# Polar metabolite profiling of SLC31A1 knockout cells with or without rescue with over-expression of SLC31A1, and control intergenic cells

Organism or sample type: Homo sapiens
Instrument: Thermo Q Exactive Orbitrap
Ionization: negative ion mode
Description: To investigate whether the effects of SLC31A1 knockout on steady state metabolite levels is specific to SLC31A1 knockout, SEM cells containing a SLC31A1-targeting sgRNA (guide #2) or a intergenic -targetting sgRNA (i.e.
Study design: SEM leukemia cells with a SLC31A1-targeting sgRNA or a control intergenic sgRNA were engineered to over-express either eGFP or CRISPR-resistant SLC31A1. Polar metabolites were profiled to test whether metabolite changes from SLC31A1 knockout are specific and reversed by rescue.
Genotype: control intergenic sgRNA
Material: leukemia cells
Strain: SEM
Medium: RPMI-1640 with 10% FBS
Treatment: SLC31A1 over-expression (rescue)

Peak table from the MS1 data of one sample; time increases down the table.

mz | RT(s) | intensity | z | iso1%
241.974 | 318 | 1.9e6 | - | -
394.763 | 319 | 1.8e6 | - | -
394.915 | 319 | 4.4e6 | - | -
395.022 | 319 | 3.3e6 | - | -
395.038 | 319 | 2.9e6 | - | -
256.974 | 319 | 2.3e6 | - | -
258.019 | 319 | 2.1e6 | - | -
607.056 | 319 | 1.5e6 | - | -
262.982 | 321 | 2.0e6 | - | -
232.992 | 323 | 3.4e6 | - | -
228.978 | 323 | 3.1e6 | - | -
226.009 | 323 | 2.3e6 | - | -
202.987 | 323 | 2.1e6 | - | -
257.882 | 323 | 1.6e6 | - | -
245.971 | 326 | 4.7e6 | - | -
641.944 | 326 | 3.6e6 | - | -
395.168 | 326 | 3.6e6 | - | -
278.983 | 326 | 2.3e6 | - | -
348.012 | 326 | 1.8e6 | - | -
261.636 | 327 | 1.9e6 | - | -
261.629 | 327 | 1.2e6 | - | -
164.017 | 327 | 4.1e6 | - | -
258.089 | 327 | 3.8e6 | - | -
232.985 | 327 | 3.5e6 | - | -
198.002 | 327 | 3.0e6 | - | -
258.007 | 327 | 2.7e6 | - | -
259.970 | 327 | 2.0e6 | - | -
243.985 | 327 | 1.6e6 | - | -
262.977 | 327 | 1.3e6 | - | -
277.983 | 327 | 9.7e5 | - | -
310.977 | 329 | 1.8e6 | - | -
305.978 | 329 | 8.3e5 | - | -
168.984 | 329 | 4.0e6 | - | -
257.959 | 329 | 3.7e6 | - | -
177.979 | 329 | 2.9e6 | - | -
257.943 | 329 | 2.4e6 | - | -
233.976 | 329 | 2.3e6 | - | -
228.007 | 329 | 2.1e6 | - | -
258.022 | 329 | 2.0e6 | - | -
395.044 | 329 | 2.0e6 | - | -
259.963 | 329 | 1.7e6 | - | -
607.055 | 329 | 1.2e6 | - | -
306.970 | 331 | 2.1e6 | - | -
345.002 | 331 | 1.5e6 | - | -
302.014 | 331 | 1.3e6 | - | -
257.933 | 331 | 1.2e6 | - | -
394.873 | 331 | 1.0e6 | - | -
309.992 | 331 | 1.0e6 | - | -
257.955 | 332 | 1.6e6 | - | -
494.890 | 333 | 3.6e6 | - | -
475.002 | 334 | 3.6e6 | - | -
257.868 | 334 | 1.1e6 | - | -
234.969 | 334 | 6.9e5 | - | -
335.016 | 335 | 3.3e6 | - | -
277.943 | 335 | 2.7e6 | - | -
167.004 | 335 | 1.6e6 | - | -
291.008 | 335 | 5.5e5 | - | -
316.040 | 337 | 2.9e6 | - | -
319.003 | 337 | 2.5e6 | - | -
102.056 | 337 | 1.7e6 | - | -
248.973 | 337 | 1.4e6 | - | -
395.051 | 337 | 1.3e6 | - | -
170.019 | 337 | 8.9e5 | - | -
255.233 | 337 | 8.4e5 | - | -
286.919 | 337 | 8.3e5 | - | -
394.862 | 337 | 6.4e5 | - | -
394.915 | 337 | 6.1e5 | - | -
625.949 | 338 | 4.2e6 | - | -
641.944 | 338 | 3.6e6 | - | -
270.042 | 338 | 3.6e6 | - | -
416.947 | 338 | 2.1e6 | - | -
395.007 | 338 | 2.1e6 | - | -
426.955 | 338 | 2.0e6 | - | -
181.991 | 338 | 2.0e6 | - | -
394.869 | 338 | 1.8e6 | - | -
154.996 | 338 | 1.6e6 | - | -
365.993 | 338 | 1.4e6 | - | -
233.981 | 338 | 1.2e6 | - | -
214.995 | 338 | 9.1e5 | - | -
380.987 | 338 | 9.0e5 | - | -
257.929 | 338 | 7.5e5 | - | -
198.986 | 338 | 6.4e5 | - | -
147.015 | 338 | 6.3e5 | - | -
394.764 | 338 | 5.9e5 | - | -
243.990 | 338 | 5.6e5 | - | -
261.966 | 338 | 5.4e5 | - | -
139.023 | 340 | 8.4e5 | - | -
177.030 | 340 | 5.9e5 | - | -
199.022 | 342 | 2.0e6 | - | -
126.986 | 342 | 7.6e5 | - | -
322.980 | 342 | 5.4e5 | - | -
277.943 | 345 | 3.3e6 | 1 | 6
230.981 | 345 | 8.7e5 | - | -
154.003 | 345 | 6.6e5 | - | -
277.018 | 345 | 5.2e5 | - | -
80.965 | 346 | 5.2e6 | - | -
213.981 | 346 | 3.8e6 | - | -
200.997 | 346 | 3.7e6 | - | -
161.035 | 346 | 3.4e6 | 1 | 8
178.992 | 346 | 3.0e6 | - | -
